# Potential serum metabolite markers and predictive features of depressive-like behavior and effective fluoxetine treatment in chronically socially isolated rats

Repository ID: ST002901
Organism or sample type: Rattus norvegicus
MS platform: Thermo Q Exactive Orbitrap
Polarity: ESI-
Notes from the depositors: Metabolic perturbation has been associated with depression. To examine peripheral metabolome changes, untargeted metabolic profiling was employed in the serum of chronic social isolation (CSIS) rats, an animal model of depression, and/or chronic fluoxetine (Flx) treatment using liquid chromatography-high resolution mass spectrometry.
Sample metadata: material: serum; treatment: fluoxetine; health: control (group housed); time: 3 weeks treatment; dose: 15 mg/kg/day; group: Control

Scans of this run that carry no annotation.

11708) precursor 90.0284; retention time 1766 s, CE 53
m/z	int %
60.616	22
65.312	28
66.965	25
90.029	100

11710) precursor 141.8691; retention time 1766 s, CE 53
m/z	int %
55.493	81
69.654	83
89.924	100
138.031	92
141.869	81

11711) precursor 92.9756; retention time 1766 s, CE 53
m/z	int %
65.015	100
67.976	49

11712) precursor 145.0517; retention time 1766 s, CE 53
m/z	int %
62.852	64
90.778	76
108.182	71
112.136	70
131.530	100

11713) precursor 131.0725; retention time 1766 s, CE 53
m/z	int %
59.429	72
63.244	73
70.907	90
87.455	94
112.014	83
112.862	87
126.243	100

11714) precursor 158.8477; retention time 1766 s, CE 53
m/z	int %
56.972	87
59.102	98
95.901	100

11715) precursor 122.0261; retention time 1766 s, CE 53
m/z	int %
54.569	19
61.988	100
86.607	22
96.682	25

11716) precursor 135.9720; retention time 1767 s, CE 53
m/z	int %
56.902	72
70.793	100
85.603	77
111.965	85

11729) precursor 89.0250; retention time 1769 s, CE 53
m/z	int %
71.014	4
87.009	2
89.025	100

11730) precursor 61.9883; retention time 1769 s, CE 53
m/z	int %
61.988	100

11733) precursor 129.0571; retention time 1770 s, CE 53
m/z	int %
64.278	88
67.441	82
78.343	78
78.533	100
84.944	92
85.722	79
123.000	84

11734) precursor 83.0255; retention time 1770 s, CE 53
m/z	int %
62.119	32
67.310	32
72.459	32
83.026	100

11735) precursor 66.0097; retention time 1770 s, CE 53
m/z	int %
52.073	6
62.865	5
63.243	4
63.836	5
66.010	100

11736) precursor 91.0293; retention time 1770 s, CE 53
m/z	int %
54.250	72
59.446	80
62.826	100
71.307	82

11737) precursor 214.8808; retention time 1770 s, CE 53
m/z	int %
50.058	68
65.133	78
67.936	71
82.388	89
102.880	80
124.192	87
125.743	85
178.661	100

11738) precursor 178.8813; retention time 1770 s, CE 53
m/z	int %
57.975	100
61.661	44
68.277	53
81.371	52
90.892	61

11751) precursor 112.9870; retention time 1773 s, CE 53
m/z	int %
52.486	8
67.389	8
68.996	100
71.752	8
78.267	10

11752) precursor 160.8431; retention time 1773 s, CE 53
m/z	int %
53.225	10
59.043	10
109.074	11
160.843	100

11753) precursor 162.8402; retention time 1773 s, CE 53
m/z	int %
52.040	11
55.303	12
71.151	10
152.104	13
157.591	12
159.339	15
160.313	13
162.840	100

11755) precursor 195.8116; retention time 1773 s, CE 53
m/z	int %
65.899	7
121.146	7
160.843	100
195.812	33

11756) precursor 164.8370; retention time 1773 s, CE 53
m/z	int %
57.162	33
164.837	100

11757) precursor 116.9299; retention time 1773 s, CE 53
m/z	int %
53.936	13
99.927	100
116.930	64

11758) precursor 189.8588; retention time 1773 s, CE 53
m/z	int %
61.988	98
64.037	22
78.113	22
113.086	24
143.867	100
161.877	63

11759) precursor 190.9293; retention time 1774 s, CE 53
m/z	int %
59.030	59
73.802	66
91.361	67
93.000	100

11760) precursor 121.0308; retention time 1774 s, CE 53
m/z	int %
52.110	64
52.224	61
62.192	65
68.814	65
76.015	70
97.169	77
99.124	70
101.202	64
121.031	100

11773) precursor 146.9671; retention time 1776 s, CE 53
m/z	int %
61.988	100
101.375	2

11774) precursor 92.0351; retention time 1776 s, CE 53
m/z	int %
56.595	20
57.255	20
59.782	20
74.221	26
89.846	22
92.035	100

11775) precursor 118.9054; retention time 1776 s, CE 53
m/z	int %
64.865	86
67.224	78
76.616	91
77.629	88
91.974	94
94.472	100

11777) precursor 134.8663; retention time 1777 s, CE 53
m/z	int %
58.072	26
81.869	33
99.926	42
134.866	100

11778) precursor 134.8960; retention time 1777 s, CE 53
m/z	int %
51.374	37
52.586	37
53.172	40
60.127	45
73.487	44
99.926	66
134.896	100

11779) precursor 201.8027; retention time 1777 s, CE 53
m/z	int %
55.820	61
65.382	65
70.415	56
91.975	100

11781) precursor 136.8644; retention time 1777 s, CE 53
m/z	int %
52.244	73
54.970	88
63.572	84
71.455	82
81.357	87
84.940	77
88.576	89
91.974	100
132.646	84

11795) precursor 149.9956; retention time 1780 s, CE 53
m/z	int %
51.182	22
52.355	23
58.526	31
59.784	26
66.164	26
80.769	27
106.006	42
117.223	35
120.894	33
149.995	100

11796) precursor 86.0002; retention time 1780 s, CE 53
m/z	int %
54.313	67
55.708	70
58.548	73
70.808	77
73.674	74
86.000	100

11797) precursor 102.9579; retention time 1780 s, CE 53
m/z	int %
59.939	83
61.126	100
79.570	97

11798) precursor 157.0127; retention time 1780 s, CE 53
m/z	int %
51.412	75
51.464	77
52.291	73
54.399	83
63.823	80
99.214	89
133.878	100

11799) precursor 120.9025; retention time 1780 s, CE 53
m/z	int %
50.314	85
58.780	86
59.214	79
59.554	81
78.737	100
99.571	98

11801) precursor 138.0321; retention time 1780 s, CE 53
m/z	int %
60.028	90
90.352	92
103.450	100

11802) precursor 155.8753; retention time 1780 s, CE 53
m/z	int %
57.975	100
59.691	50
63.500	56
106.737	67
120.220	62

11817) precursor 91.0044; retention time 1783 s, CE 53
m/z	int %
53.286	74
55.160	83
56.986	79
59.369	79
68.981	100
